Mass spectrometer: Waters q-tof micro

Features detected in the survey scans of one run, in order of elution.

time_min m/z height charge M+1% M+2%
4.99 313.273 1.8e3 - - -
4.99 765.559 1.4e3 - - -
4.99 684.556 3.9e3 1 42 -
4.99 803.571 1.7e3 - - -
4.99 729.602 1.5e3 1 31 -
5.00 784.619 5.9e3 - - -
5.00 917.607 2.1e3 - - -
5.00 847.616 1.8e3 - - -
5.00 816.560 3.6e3 - - -
5.00 841.578 2.1e3 - - -
5.00 392.292 1.9e3 - - -
5.00 537.535 5.1e3 1 37 -
5.00 858.598 5.1e3 1 33 -
5.00 635.539 3.5e3 1 31 -
5.00 846.639 3.3e3 - - -
5.00 816.617 2.1e3 - - -
5.00 490.496 1.9e3 - - -
5.00 844.623 1.9e3 - - -
5.00 861.600 1.6e3 - - -
5.00 508.281 1.5e3 - - -
5.01 757.616 2.7e3 - - -
5.01 606.553 2.2e3 - - -
5.01 841.569 1.8e3 - - -
5.01 846.626 4.9e3 - - -
5.01 800.543 4.4e3 1 41 -
5.01 764.552 4.1e3 - - -
5.01 629.551 3.1e3 - - -
5.01 817.575 2.6e3 - - -
5.01 390.277 1.4e3 - - -
5.02 806.572 3.9e3 1 64 -
5.02 637.557 2.4e3 - - -
5.02 842.592 2.2e3 - - -
5.03 611.540 1.1e4 - - -
5.03 364.262 1.0e4 1 22 -
5.03 809.651 6.2e3 - - -
5.03 1102.048 1.5e3 - - -
5.03 852.641 1.5e3 - - -
5.03 512.314 9.1e3 1 29 -
5.03 734.568 8.0e3 - - -
5.03 810.622 5.9e3 - - -
5.03 389.306 5.2e3 1 36 -
5.03 811.644 1.8e3 - - -
5.04 522.525 3.1e3 1 34 -
5.04 829.679 1.6e3 - - -
5.04 850.628 7.0e3 1 49 -
5.04 562.518 5.3e3 - - -
5.04 850.566 3.4e3 1 75 -
5.04 338.342 1.5e3 - - -
5.04 796.510 1.3e3 - - -
5.05 785.626 2.0e3 - - -
5.05 630.555 1.4e3 - - -
5.05 798.583 5.0e3 - - -
5.06 810.695 1.4e3 - - -
5.06 714.543 1.7e3 - - -
5.06 665.465 1.4e3 - - -
5.07 860.614 1.0e4 1 46 -
5.07 772.564 6.0e3 - - -
5.07 811.668 4.1e3 - - -
5.07 832.652 1.9e3 - - -
5.07 606.551 1.6e3 - - -
5.07 759.604 2.4e3 - - -
5.07 876.586 2.0e3 1 62 -
5.07 578.518 2.2e3 - - -
5.08 758.587 3.9e3 - - -
5.08 846.607 3.8e3 1 48 -
5.08 793.563 2.9e3 - - -
5.08 842.576 2.1e3 1 53 -
5.08 804.576 2.0e3 - - -
5.08 786.529 1.8e3 1 57 -
5.08 817.574 1.7e3 1 79 -
5.08 812.536 5.7e3 1 36 -
5.08 808.576 4.4e3 - - -
5.08 767.534 3.6e3 - - -
5.08 836.553 3.0e3 - - -
5.08 865.577 1.9e3 - - -
5.08 876.633 1.4e3 - - -
5.08 809.564 1.4e3 - - -
5.09 864.561 2.2e3 - - -
5.09 864.571 2.1e3 - - -
5.09 764.549 2.8e3 - - -
5.09 706.542 2.4e3 - - -
5.09 800.540 1.6e3 - - -
5.10 848.648 5.9e3 1 56 29
5.10 783.576 4.8e3 - - -
5.10 810.591 2.9e3 - - -
5.10 781.592 6.2e3 - - -
5.10 816.575 3.2e3 - - -
5.10 1155.388 1.5e3 2 88 -
5.10 836.580 7.0e3 - - -
5.10 848.658 6.1e3 1 53 -
5.10 804.653 2.0e3 1 45 19
5.11 888.649 7.9e3 1 51 -
5.11 844.621 5.1e3 1 45 -
5.11 866.671 2.1e3 - - -
5.11 750.617 1.1e4 - - -
5.11 804.664 2.3e3 - - -
5.11 765.572 2.4e3 - - -
5.12 818.601 8.1e3 1 42 -
5.12 575.520 4.4e3 - - -
5.12 747.113 3.6e3 - - -
